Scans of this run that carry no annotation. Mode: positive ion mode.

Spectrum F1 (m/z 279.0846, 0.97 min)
strong (>30%): 279.085
medium (5-30%): 57.975 70.066 123.044 136.076 139.931 141.841 149.024 271.769

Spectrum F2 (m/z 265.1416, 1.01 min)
strong (>30%): 265.140
weak (<5%): 86.097 96.936 133.065 137.045 173.060 205.086 247.142

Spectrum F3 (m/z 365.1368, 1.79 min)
strong (>30%): 347.167 365.137
medium (5-30%): 91.238 96.522 226.398 273.642 301.475
weak (<5%): 52.592 56.158 58.848 59.327 65.716

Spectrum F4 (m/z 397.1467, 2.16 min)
strong (>30%): 397.144
medium (5-30%): 84.081 209.170 234.086 235.095 305.186
weak (<5%): 78.090

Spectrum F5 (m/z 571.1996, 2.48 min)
strong (>30%): 571.199
medium (5-30%): 70.065 84.081 181.050 280.272 357.117 374.443 538.437

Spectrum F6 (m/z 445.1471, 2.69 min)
strong (>30%): 445.150
medium (5-30%): 70.066 72.081 123.044 137.060 163.039 163.147 218.055 248.066 249.110 372.455 415.137

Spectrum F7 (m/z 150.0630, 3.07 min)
strong (>30%): 106.037 150.063
medium (5-30%): 105.033
weak (<5%): 96.052

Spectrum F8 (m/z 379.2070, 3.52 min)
strong (>30%): 379.210
medium (5-30%): 81.070 95.085 107.086 125.096 155.107 209.118
weak (<5%): 97.065 99.044 109.065 123.080 123.118 191.107 361.249

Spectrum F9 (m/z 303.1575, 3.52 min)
strong (>30%): 303.158
medium (5-30%): 81.070 109.101 133.101 137.059 137.107 147.044 285.187
weak (<5%): 93.070 105.070 107.086 123.044 151.039 267.173

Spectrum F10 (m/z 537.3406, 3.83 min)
strong (>30%): 537.346
medium (5-30%): 71.050 93.070 95.086 97.065 99.044 107.086 111.081 125.096 141.090 165.091 191.106 321.169 527.783

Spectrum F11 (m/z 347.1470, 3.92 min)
strong (>30%): 347.146
weak (<5%): 55.055 81.070 93.070 95.085 105.034 107.085 123.117 125.097 135.080 163.028 191.107 231.100 329.210

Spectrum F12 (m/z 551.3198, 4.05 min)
strong (>30%): 123.042 125.096 191.105 235.748 255.322 335.183 371.296 551.315
medium (5-30%): 63.959 351.181

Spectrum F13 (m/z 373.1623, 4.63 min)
strong (>30%): 373.161
medium (5-30%): 67.055 81.070 83.086 93.070 95.085 97.102 109.101 115.087 148.191 363.196
weak (<5%): 107.086 140.150 147.117

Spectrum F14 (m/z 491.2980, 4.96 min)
strong (>30%): 491.298
medium (5-30%): 69.070 81.070 93.070 95.086 107.086 109.101 119.085 121.102 137.097 147.116 149.096 427.144 462.912

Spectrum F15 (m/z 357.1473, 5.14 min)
strong (>30%): 357.148
medium (5-30%): 69.070 81.070 95.085 109.102 140.108 142.159 279.253 297.262
weak (<5%): 67.055 83.086 93.070 149.132 158.118

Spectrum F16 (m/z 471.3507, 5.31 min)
strong (>30%): 69.070 81.070 93.070 95.086 105.033 107.085 121.101 175.149 185.060 193.084 221.081 331.717 442.847 453.338

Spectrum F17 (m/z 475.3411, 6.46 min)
strong (>30%): 475.341
medium (5-30%): 69.070 97.102 107.085 159.118 251.047 285.905 363.172 457.329 472.560
weak (<5%): 52.041

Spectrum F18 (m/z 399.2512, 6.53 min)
strong (>30%): 399.251
medium (5-30%): 81.070 83.086 93.070 95.086 97.101 109.101 133.102 145.026 145.100 277.213 363.380 381.317 392.259

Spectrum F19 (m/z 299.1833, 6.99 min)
strong (>30%): 299.183
medium (5-30%): 76.169 253.177
weak (<5%): 50.273 67.240 77.178 88.544 94.290 100.657

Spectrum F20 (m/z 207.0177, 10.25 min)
strong (>30%): 115.964 133.975
medium (5-30%): 116.972 156.991 165.991 184.002

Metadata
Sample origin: Homo sapiens
Mass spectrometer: Q Exactive
Study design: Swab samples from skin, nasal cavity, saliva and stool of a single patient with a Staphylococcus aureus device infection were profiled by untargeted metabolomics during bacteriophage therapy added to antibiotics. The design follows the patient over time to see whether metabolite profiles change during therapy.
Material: skin swab
Treatment: bacteriophage therapy with antibiotics
Extract: ethanol-water (1:1)
Method: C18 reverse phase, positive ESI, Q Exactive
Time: day 2
Clinical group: Staphylococcus aureus device infection
Dataset: Bacteriophage
MassIVE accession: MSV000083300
